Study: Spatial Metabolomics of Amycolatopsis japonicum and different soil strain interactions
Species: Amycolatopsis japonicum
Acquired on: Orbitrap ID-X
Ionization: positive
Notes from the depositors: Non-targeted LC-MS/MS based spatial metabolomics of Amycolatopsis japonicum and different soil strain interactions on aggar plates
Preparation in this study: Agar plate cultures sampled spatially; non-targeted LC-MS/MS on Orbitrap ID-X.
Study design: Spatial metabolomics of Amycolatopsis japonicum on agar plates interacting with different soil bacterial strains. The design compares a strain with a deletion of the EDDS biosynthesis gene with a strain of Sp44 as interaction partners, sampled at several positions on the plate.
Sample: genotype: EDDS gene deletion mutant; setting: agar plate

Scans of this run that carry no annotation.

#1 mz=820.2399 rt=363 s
      m/z      相対強度
-------------------
 118.0858        42
 317.0809         5
 333.0757         3
 341.0804         2
 357.0758         3
 359.0910        10
 360.0862         4
 372.0866         8
 685.1495       100
 687.1609         2
 700.1602         2
 703.1601         9
 718.1703         3
 802.2275         7

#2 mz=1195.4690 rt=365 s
      m/z      相対強度
-------------------
 118.0856         3
 119.0482         4
 136.0757       100
 174.1195         3
 236.0924        40
 249.1587         4
 304.1590         5
 323.1221         7
 349.1755         5
 413.1355        54
 457.4370         4
 464.1294         7
 482.1414         9
 495.0885         4
 526.2190        46
 571.1340         4
 989.3438         6

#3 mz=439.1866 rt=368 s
      m/z      相対強度
-------------------
  70.0651         3
  72.0810         3
  74.0603       100
  86.0967         3
  96.0785         2
 114.0379         3
 118.0869        90
 130.0502         3
 192.0437         6
 264.0658        15
 322.1105        23
 341.0949        10

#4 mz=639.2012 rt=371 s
      m/z      相対強度
-------------------
 118.0858        24
 252.1589         2
 331.0978         2
 359.0395         3
 359.0910       100
 410.0783         5
 476.1705        65
 476.2489         2

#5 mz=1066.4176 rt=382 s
      m/z      相対強度
-------------------
 118.0855        13
 236.0574         8
 237.0656         3
 251.0809         3
 253.0595         3
 267.0759         9
 268.0837        18
 316.1199         4
 331.1443         5
 335.1036         4
 345.1598        12
 346.1677         4
 359.1387         6
 363.1691         4
 373.1545        32
 391.1653        47
 405.1813        23
 409.1763         9
 423.1920        71
 441.2025       100
 585.2452         7
 603.2559        52

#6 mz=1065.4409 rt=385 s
      m/z      相対強度
-------------------
 134.0596         5
 166.0861        73
 253.1179         9
 279.1702         8
 325.1179       100
 353.1122        27
 382.1954         3
 438.2012        41
 438.2713         2
 466.1960        61
 525.2182         4
 561.1982         4
 579.2059        40
 597.2202         3
 638.2463         3
 648.2266        13
 666.2383        22
 684.2444         5
 831.3136         6
 849.3209         6
 859.3083        15
 877.3285         4

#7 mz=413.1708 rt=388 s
      m/z      相対強度
-------------------
  69.0700        16
 208.0647        88
 209.0718        11
 211.0516         8
 212.0586         8
 218.0856         8
 236.0601       100
 237.0684        18
 240.0544        11
 253.0629        52
 254.0707        87
 263.0840        19
 277.0630        10
 309.0899        30
 317.1313         9
 321.0891        12
 331.1479        10
 345.1256        13
 359.1411        17
 377.1525        18
 395.1625        11
 413.1755        28

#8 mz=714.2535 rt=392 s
      m/z      相対強度
-------------------
  84.0454        24
 109.1028        19
 114.0566        29
 118.0882        17
 121.1029        32
 123.1185        16
 137.0071         8
 142.0521        74
 154.0524         8
 169.0633         9
 170.0475        16
 213.1311        11
 245.1031        11
 259.1361        11
 291.1101        21
 309.1209        31
 317.1003        10
 334.1520        10
 352.1639        12
 380.1601        13
 398.1703       100
 714.2632         8

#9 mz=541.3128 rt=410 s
      m/z      相対強度
-------------------
  74.0595         3
 132.0652         2
 141.0655       100
 142.0689        26
 159.0760         3
 339.1910         9
 340.1946        15

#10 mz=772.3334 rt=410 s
      m/z      相対強度
-------------------
 105.0634         4
 118.0861       100
 138.1229         4
 211.1201         5
 331.0057         5
 334.0566         6
 359.0919        58
 476.1699        18

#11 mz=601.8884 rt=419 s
      m/z      相対強度
-------------------
  86.0592         5
 118.0861       100
 133.0875         5
 162.8851         5
 199.1118         6
 329.0802        11
 347.0917        11
 359.0921        12
 522.9564         6

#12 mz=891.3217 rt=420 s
      m/z      相対強度
-------------------
 118.0862        67
 132.0649        10
 283.2569         8
 308.1477        10
 427.1968        11
 465.1443       100
 648.2272        10

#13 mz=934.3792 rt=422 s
      m/z      相対強度
-------------------
 118.0861       100
 141.1793         2
 189.0466         2
 236.0582         4
 268.0834         4
 312.3481         3
 323.1029         3
 331.1436         5
 359.0904        10
 359.1390         6
 391.1659         5
 409.1790         5
 427.1886        17
 476.1726         4
 508.1961         6
 605.5314         2
 626.6177         3

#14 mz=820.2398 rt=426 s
      m/z      相対強度
-------------------
 118.0858        50
 317.0810         4
 333.0761         3
 343.0969         2
 357.0754         3
 359.0909        11
 360.0869         4
 372.0863         8
 659.1319         2
 685.1490       100
 687.1578         2
 700.1587         3
 703.1594         9
 718.1751         2
 802.2280         7

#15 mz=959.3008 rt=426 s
      m/z      相対強度
-------------------
 118.0874         7
 132.0663         9
 134.1609         6
 685.1466        16
 707.1367        80
 725.1492        44
 824.2138        17
 842.2272        50
 897.4805         9
 959.3073       100

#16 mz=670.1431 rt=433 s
      m/z      相対強度
-------------------
  86.8954         2
 118.0859         5
 128.8350         2
 228.9724         3
 246.9842         3
 266.9468         3
 278.9963         2
 287.9146         2
 296.0280         8
 297.0361         6
 308.9404         5
 325.9427         4
 326.9498         9
 335.0093        10
 348.0188         3
 359.0917         3
 394.0059        47
 394.9539         3
 395.0126       100
 412.0160        24
 516.9844         3

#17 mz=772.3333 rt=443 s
      m/z      相対強度
-------------------
 118.0858       100
 359.0908        62
 476.1705        31
 772.3323         3

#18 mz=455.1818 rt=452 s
      m/z      相対強度
-------------------
 208.0634        34
 209.0711         7
 236.0585        61
 237.0662        15
 240.0892         8
 253.0612         9
 254.0696         5
 267.0768        15
 268.0848       100
 301.1338         5
 317.1293        13
 345.1241        13
 347.1393         7
 359.1390         8
 361.1553        11
 363.1348         5
 377.1508         5
 391.1298        22
 405.1461        34
 419.1620         7
 437.1722        10
 455.1827        15

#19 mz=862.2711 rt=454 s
      m/z      相対強度
-------------------
 118.0862        38
 243.0652         5
 261.0756       100
 359.0942         3
 464.1709        11

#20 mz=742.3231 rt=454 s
      m/z      相対強度
-------------------
  98.0168         5
 102.8998         5
 118.0887       100
 157.8803         7
 204.8442         6
 216.7680         7
 341.3569         6
 359.1005        42
 483.5400         6

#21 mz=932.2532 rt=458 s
      m/z      相対強度
-------------------
 121.1011        38
 173.9675        40
 267.0020        39
 288.0276        35
 296.9767        34
 300.0284        47
 302.0453        35
 318.0379        95
 319.0467        27
 362.0877        26
 374.0882        54
 385.0817        41
 386.0943        42
 387.0967        80
 388.1048        58
 403.0913        83
 404.0999        88
 417.0701        26
 447.0810        90
 449.0974        43
 463.0715        40
 481.0695       100

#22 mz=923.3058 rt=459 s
      m/z      相対強度
-------------------
 118.0858         2
 174.0139        18
 208.0014        26
 293.0934         5
 351.0265         4
 355.0951        17
 462.1554         7
 484.1377       100
 636.4885         3
 642.8239         4

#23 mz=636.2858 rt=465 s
      m/z      相対強度
-------------------
 126.0246         4
 185.0981       100
 186.1061         6
 375.1705        14
 407.1971         7
 592.2954        18

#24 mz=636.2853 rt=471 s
      m/z      相対強度
-------------------
 126.0242         5
 185.0982       100
 186.1063         6
 375.1709        14
 407.1977         8
 592.2979        17

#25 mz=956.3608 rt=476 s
      m/z      相対強度
-------------------
  97.0797         4
 118.0862       100
 140.1062         6
 290.9648         8
 404.1690         9
 525.5022         8
 622.1359        10
 665.1546        14
 761.2480        11
 771.2405        18
 789.2372        23
 821.2721        70
 839.2819        76

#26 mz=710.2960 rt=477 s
      m/z      相対強度
-------------------
 118.0879       100
 202.2244         4
 232.1503         5
 265.9888         5
 336.0451         5
 371.0937        10
 397.1103         5
 557.2071        17
 575.2151        10

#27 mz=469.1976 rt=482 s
      m/z      相対強度
-------------------
  74.0597        13
  78.0025         5
  96.0108         4
 171.8651         5
 208.0644         8
 236.0589         8
 248.2122         5
 267.0769         5
 268.0856        24
 277.0955         6
 310.1190         5
 311.1236         9
 348.1789        13
 375.1720        22
 376.1750       100
 408.2023        31
 419.1615         8
 451.1917         6
 459.3413         5

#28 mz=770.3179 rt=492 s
      m/z      相対強度
-------------------
 118.0862       100
 134.1409         5
 300.7574         6
 359.0906        19
 442.5186         7
 536.1360        10
 564.1304         9
 596.1543        25
 650.1689         7
 651.1773         7
 720.2407        28
 752.2728        16

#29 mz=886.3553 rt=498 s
      m/z      相対強度
-------------------
  92.0299         5
 118.0869        68
 214.8363         8
 405.1887        14
 596.1578        13
 631.1546        15
 649.1601        16
 719.2441       100
 751.2729        33
 769.2816        71

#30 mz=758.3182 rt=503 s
      m/z      相対強度
-------------------
 101.9349         4
 112.0436         6
 118.0862       100
 174.2057         8
 193.1012         8
 324.0454        11
 533.3914        10
 631.2265        12
 663.7048        10

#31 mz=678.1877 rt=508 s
      m/z      相対強度
-------------------
 118.0861       100
 177.7918         5
 186.2074         5
 213.2537         5
 267.8862         6
 299.2587        48
 305.8997        34
 306.9077        29
 323.9094        11
 361.9258        23
 378.4289         5
 395.1371         5
 399.1241        13
 561.2295        11
 586.1403         9

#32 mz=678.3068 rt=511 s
      m/z      相対強度
-------------------
 118.0863       100
 299.2592        23
 305.2274         4
 305.9001        21
 306.9074        30
 361.9249        15
 399.1249        20
 537.4885         5
 561.2263         5

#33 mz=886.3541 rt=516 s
      m/z      相対強度
-------------------
 118.0862        42
 285.2437        27
 345.1592        14
 360.1486        22
 373.1552        62
 391.1663        56
 392.1752        19
 405.1830        25
 409.1801        14
 423.1933       100
 424.2010       100
 517.5338        13
 769.2799        29

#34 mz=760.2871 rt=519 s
      m/z      相対強度
-------------------
 118.0863        16
 133.0865         7
 206.0910         4
 297.1254        15
 339.1726         6
 359.0908        11
 625.1954        13
 643.2092       100
 760.2850         9

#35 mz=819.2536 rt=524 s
      m/z      相対強度
-------------------
 108.0817         3
 135.8427         4
 135.9773         5
 350.1992         5
 396.0620       100
 446.1847        15
 624.8642         6
 794.9742         6
 819.2548        39

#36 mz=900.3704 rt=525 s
      m/z      相対強度
-------------------
 118.0868        37
 253.0056         7
 335.0965         7
 359.1781        37
 360.1860         8
 374.1660        15
 387.1739        39
 388.1811         8
 405.1848        33
 406.1907        15
 419.2000        31
 420.2085        23
 437.2108        60
 438.2193       100
 576.4393         8
 667.9670         7
 753.2381         9
 783.2913        16

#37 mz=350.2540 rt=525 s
      m/z      相対強度
-------------------
  87.0629        20
  91.0214         9
 105.0735        42
 107.0527         9
 109.0320        13
 115.0944        69
 133.1050        82
 135.0843        15
 143.0895        48
 156.1213         9
 171.1210       100

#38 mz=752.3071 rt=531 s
      m/z      相対強度
-------------------
 100.0753         3
 118.0861       100
 122.0306         3
 359.0917        36
 376.2609        18
 377.2622        21
 455.7695         5
 670.4393         5

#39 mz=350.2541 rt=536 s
      m/z      相対強度
-------------------
  77.0416         5
  87.0624        21
  91.0209        15
 105.0729        53
 107.0522         7
 107.9451         4
 109.0315        20
 115.0938        77
 133.1044       100
 135.0835        26
 143.0889        71
 156.1192         6
 171.1203       100
 226.9844         4

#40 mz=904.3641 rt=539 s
      m/z      相対強度
-------------------
 104.0919         3
 115.0791         3
 118.0860        34
 259.0082         5
 281.3062         5
 316.1580        12
 344.1528        15
 347.1758        11
 348.1831         9
 375.1710       100
 376.1786        19
 407.1979        46
 408.2060        68
 462.1549        11
 613.1539        11
 753.3492         6
 769.2772        13
 787.2768         6

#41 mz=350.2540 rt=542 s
      m/z      相対強度
-------------------
  87.0623        21
  91.0207        17
 105.0729        39
 107.0522         7
 109.0315        14
 115.0571         4
 115.0937        73
 117.0732         5
 133.1043        84
 135.0834        17
 143.0888        56
 144.0844         4
 156.1203         5
 171.1202       100
 209.8116         3

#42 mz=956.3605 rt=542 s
      m/z      相対強度
-------------------
 118.0857        55
 240.0888         5
 277.0967         5
 337.1179         7
 347.1740         9
 375.1700        67
 407.1964        47
 682.1590        11
 701.2242        10
 729.2221         7
 731.2357         5
 757.2197         8
 759.2328         8
 761.2482        10
 771.2274         5
 780.2697         5
 789.2435        19
 807.2556        24
 821.2678         4
 839.2809       100
 924.3337         7
 956.3596        27

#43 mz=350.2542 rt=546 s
      m/z      相対強度
-------------------
  62.9894         4
  87.0622        24
  90.1261         3
  91.0208        16
  93.0366         3
 105.0729        41
 107.0518         8
 109.0313        16
 115.0937        70
 117.0731         8
 133.1043        78
 135.0835        23
 143.0888        68
 144.1201         4
 156.1205         5
 171.1202       100
 213.8499         3
 218.1575         5
 253.2168         3
 321.0573         3

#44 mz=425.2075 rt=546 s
      m/z      相対強度
-------------------
  69.0697         7
 193.0762        12
 221.0714         8
 237.0663        31
 239.0820        22
 240.0900        11
 251.0820        33
 253.0979         7
 255.0768         8
 265.0976         8
 269.0923         7
 277.0981         7
 291.1138         7
 315.1505         8
 333.1605        24
 337.1194         8
 343.1447        14
 347.1762        19
 361.1557        65
 375.1712       100
 407.1981        43
 425.2084        19

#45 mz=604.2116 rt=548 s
      m/z      相対強度
-------------------
 109.1009         4
 118.0865         3
 121.1011        17
 123.1170         5
 125.0058         4
 213.1276         9
 225.0658         6
 240.0541         3
 245.0984         4
 250.0603         8
 250.0982         4
 251.0450        14
 253.0603        10
 268.0703         3
 269.0556       100
 294.0875        88
 326.0612         3
 328.0752        12
 494.1045         4
 540.1932         4
 586.1954         4
 604.2109        19

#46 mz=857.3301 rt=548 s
      m/z      相対強度
-------------------
 116.1131         5
 118.0861        65
 302.1796        10
 332.0905        10
 346.1667        16
 371.0931        14
 375.1702        10
 406.1898        37
 407.1971        13
 424.2006        60
 707.2492        13
 708.2433       100
 722.2673        14
 740.2715        77
 773.6192        11

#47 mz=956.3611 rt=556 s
      m/z      相対強度
-------------------
 118.0859        57
 323.1758         9
 334.1732         2
 375.1703         6
 393.1911         2
 407.1954         5
 535.0690         2
 622.1365         3
 633.1345         3
 651.1451         2
 667.1451         2
 682.1577         3
 761.2490         5
 779.2585         6
 780.2566         3
 789.2501         7
 803.2580         3
 807.2554        14
 821.2765         7
 839.2808       100
 956.3586         8

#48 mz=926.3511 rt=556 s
      m/z      相対強度
-------------------
 103.0433         4
 118.0862        73
 132.0652         4
 249.0790         5
 309.1605        12
 332.0942         6
 470.3067         5
 615.9828         6
 727.2112         8
 759.2383        17
 777.2484        10
 791.2606        16
 809.2726       100
 891.9409         7

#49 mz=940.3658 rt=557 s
      m/z      相対強度
-------------------
 118.0869        67
 132.1026         9
 196.2473         8
 208.7753         8
 375.1719        20
 407.1982        15
 408.2095        14
 590.6438        11
 647.1507        16
 648.1552        18
 666.1683        26
 713.2354        30
 741.2314        16
 759.2426        15
 773.2554       100
 780.2718        15
 791.2576        10
 805.2843        37
 823.2935        83
 890.3356        13
 922.3577        13
 940.3636        17

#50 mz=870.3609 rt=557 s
      m/z      相対強度
-------------------
 118.0859        56
 347.1754         4
 375.1704        34
 407.1970        15
 536.1372         4
 563.1157         4
 572.1398         3
 573.1364         3
 595.1479         4
 596.1577        15
 618.1428        11
 643.2162         4
 661.2328         9
 671.2223         4
 689.2290         9
 693.2659         4
 703.2469         8
 721.1105         4
 721.2540       100
 735.2688        15
 753.2795        71
 870.3578         6

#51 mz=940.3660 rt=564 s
      m/z      相対強度
-------------------
 118.0857        47
 240.0888         2
 277.0974         2
 323.1750         5
 337.1181         4
 347.1750         6
 348.1832         2
 375.1700        42
 407.1967        32
 424.1995         4
 617.1325         3
 623.1451         3
 665.1557         2
 741.2214         2
 759.2339         3
 763.2642         4
 773.2491        13
 791.2606        11
 805.2761         8
 823.2864       100
 940.3659         8

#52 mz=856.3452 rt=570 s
      m/z      相対強度
-------------------
 118.0861        54
 302.1434        12
 303.1479        12
 330.1366        19
 334.1640        13
 335.1721        11
 361.1553        54
 362.1595        66
 363.1626        49
 375.1736        11
 393.1820        35
 394.1882       100
 395.1934        70
 396.1964        34
 408.2038        11
 437.1940        20
 438.2014        15
 443.1586        17
 444.1627        26
 723.2658        11
 741.2739        26
 755.2817        14

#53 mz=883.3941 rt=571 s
      m/z      相対強度
-------------------
  98.9839        38
  99.0430         2
 109.0283         3
 127.0388         3
 153.8770         3
 163.0603         7
 164.8096         3
 173.0211        27
 180.0172         4
 261.0373        43
 327.9482         4
 335.0743       100
 369.2644         9
 539.8425         4
 843.3746         4

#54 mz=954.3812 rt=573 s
      m/z      相対強度
-------------------
 118.0858        55
 240.0894         3
 277.0991         2
 323.1748         3
 337.1172         4
 337.1898         6
 361.1907         5
 389.1858        31
 421.2122        25
 438.2131         3
 617.1399         3
 623.1494         3
 665.1555         2
 667.1720         3
 769.2585         3
 773.2504         3
 777.2751         3
 787.2648        13
 805.2747        12
 819.2893         8
 837.3011       100
 954.3799        10

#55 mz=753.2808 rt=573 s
      m/z      相対強度
-------------------
 240.0890         5
 316.1570        22
 323.1753         9
 344.1516        29
 346.0808         5
 347.1746         5
 348.1445         5
 348.1832        17
 375.1699        45
 376.1779        22
 380.1727         7
 407.1964        26
 408.2041       100
 536.1368         5
 565.1390         5
 595.1494         9
 596.1580         4
 597.1665         4
 661.2321         4
 693.2578         7
 721.2529        17
 753.2791        24

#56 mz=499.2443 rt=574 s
      m/z      相対強度
-------------------
  89.0592         7
 132.0650         4
 133.0855         4
 240.0889         3
 251.0813        10
 268.0829         5
 276.0875         4
 277.0975         4
 282.0998        11
 283.1752         3
 310.0940         6
 317.1659         5
 337.1190         4
 342.1206        12
 345.1602         5
 347.1750        13
 375.1701       100
 377.1851         4
 395.1961         8
 407.1967        29
 409.2131         7
 499.2446         7

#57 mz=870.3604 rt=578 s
      m/z      相対強度
-------------------
 118.0860        28
 251.0818         4
 276.0898         3
 277.0973         2
 316.1575        12
 317.1655         2
 344.1520        19
 347.1754        12
 348.1836        10
 349.1918         3
 375.1705       100
 376.1785        17
 380.1732         2
 407.1970        62
 408.2051        99
 595.1499         3
 721.2549         5
 753.2809        22
 870.3608         2

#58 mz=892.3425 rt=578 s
      m/z      相対強度
-------------------
 342.0497         9
 345.0851         5
 353.0419         7
 356.0650         9
 366.0486         5
 367.0579         8
 368.0649        56
 369.0730        25
 379.0580         7
 383.0530        11
 426.1078         7
 429.1785        21
 430.1864        69
 441.1182         9
 454.1027        21
 485.1449        75
 743.2357         8
 749.2495         6
 775.2629        88
 860.3167         5
 861.3008         5
 892.3417       100

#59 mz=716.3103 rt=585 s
      m/z      相対強度
-------------------
  87.0451        13
  89.0608       100
 118.0873        10
 121.1030        16
 123.1179        11
 130.0519        48
 133.0879        60
 153.0018         7
 177.1145         9
 197.1925        11
 213.1313        33
 215.1453         9
 229.1251        12
 241.1268        15
 245.1026         8
 247.1177         9
 259.1375        14
 316.1417        12
 334.1508        12
 362.1486         7
 376.1629         8
 503.3142        20

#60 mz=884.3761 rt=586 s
      m/z      相対強度
-------------------
 118.0859        28
 251.0811         5
 276.0892         3
 330.1725        12
 331.1800         2
 358.1671        18
 361.1905        11
 362.1985        10
 363.2057         3
 389.1858        96
 390.1935        18
 421.2119        63
 422.2198       100
 595.1501         2
 735.2678         5
 767.2953        21

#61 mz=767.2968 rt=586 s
      m/z      相対強度
-------------------
 251.0817         3
 277.0979         3
 291.1130         3
 330.1731        21
 346.0812        38
 358.1678        26
 361.1909         7
 362.1599         3
 362.1996        10
 363.2066         4
 389.1863        50
 390.1942        21
 394.1888         2
 421.2129        28
 422.2206       100
 595.1519         3
 735.2699         3
 767.2959        10

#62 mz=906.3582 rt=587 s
      m/z      相対強度
-------------------
  95.1259         3
 116.9326         5
 118.0859         4
 135.9067         5
 163.1320         6
 163.1480         5
 254.3196         5
 336.8082         6
 345.0891         7
 356.0683         6
 368.0665        43
 369.0735        23
 443.1967        20
 444.2035        66
 454.1044        14
 476.8085         6
 485.1459        74
 763.2713         7
 789.2792        86
 906.3585       100

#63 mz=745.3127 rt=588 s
      m/z      相対強度
-------------------
 251.0862         3
 306.0951         5
 324.1051        43
 330.1787        11
 358.1741        17
 359.1811         2
 361.1975         4
 362.2055         7
 363.2120         3
 389.1931        41
 390.2011        17
 391.2085         3
 409.2209         3
 421.2198        21
 422.1296         3
 422.2280       100
 423.2357         8
 573.1757        10
 713.2972         4
